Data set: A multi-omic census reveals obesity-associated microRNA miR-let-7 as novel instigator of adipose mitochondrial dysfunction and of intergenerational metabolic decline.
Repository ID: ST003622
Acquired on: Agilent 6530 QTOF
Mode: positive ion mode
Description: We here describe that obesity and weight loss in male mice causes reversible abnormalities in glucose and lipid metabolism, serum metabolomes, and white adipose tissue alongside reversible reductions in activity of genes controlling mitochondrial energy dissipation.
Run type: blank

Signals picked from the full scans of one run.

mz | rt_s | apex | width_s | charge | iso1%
100.156 | 103 | 8.4e2 | 3 | - | -
171.063 | 104 | 1.4e3 | 5 | - | -
158.104 | 104 | 9.7e2 | 12 | - | -
183.096 | 104 | 8.0e2 | 2 | - | -
189.073 | 104 | 3.0e3 | 6 | - | -
144.034 | 104 | 1.3e3 | 5 | - | -
271.918 | 104 | 7.8e2 | 5 | - | -
109.947 | 104 | 7.7e2 | 2 | - | -
194.117 | 105 | 3.5e3 | 4 | - | -
159.005 | 105 | 2.2e3 | 2 | - | -
143.993 | 105 | 1.2e3 | 17 | - | -
195.120 | 105 | 1.0e3 | 6 | - | -
199.031 | 105 | 9.5e2 | 3 | - | -
234.951 | 106 | 1.1e3 | 9 | - | -
128.070 | 106 | 9.6e2 | 2 | - | -
130.968 | 106 | 9.3e2 | 6 | - | -
188.091 | 106 | 1.6e3 | 3 | - | -
138.965 | 106 | 1.3e3 | 37 | - | -
224.125 | 106 | 1.1e3 | 3 | - | -
146.069 | 106 | 1.0e3 | 24 | - | -
82.024 | 106 | 9.4e2 | 17 | - | -
142.052 | 106 | 1.4e3 | 7 | - | -
145.034 | 107 | 1.3e3 | 10 | - | -
236.941 | 107 | 7.7e2 | 6 | - | -
132.101 | 107 | 1.9e3 | 3 | - | -
213.979 | 108 | 1.2e3 | 3 | - | -
179.055 | 108 | 8.8e2 | 2 | - | -
156.973 | 108 | 9.8e2 | 6 | - | -
199.024 | 108 | 7.7e2 | 5 | - | -
199.067 | 108 | 2.0e3 | 3 | - | -
113.963 | 108 | 1.1e3 | 13 | - | -
234.948 | 108 | 9.2e2 | 2 | - | -
716.121 | 109 | 9.1e2 | 13 | - | -
247.944 | 109 | 9.4e2 | 9 | - | -
109.949 | 109 | 8.1e2 | 5 | - | -
181.986 | 109 | 1.3e3 | 6 | - | -
84.960 | 110 | 2.6e3 | 89 | - | -
109.077 | 110 | 1.3e3 | 11 | - | -
194.119 | 110 | 1.2e3 | 2 | - | -
142.055 | 110 | 1.3e3 | 5 | - | -
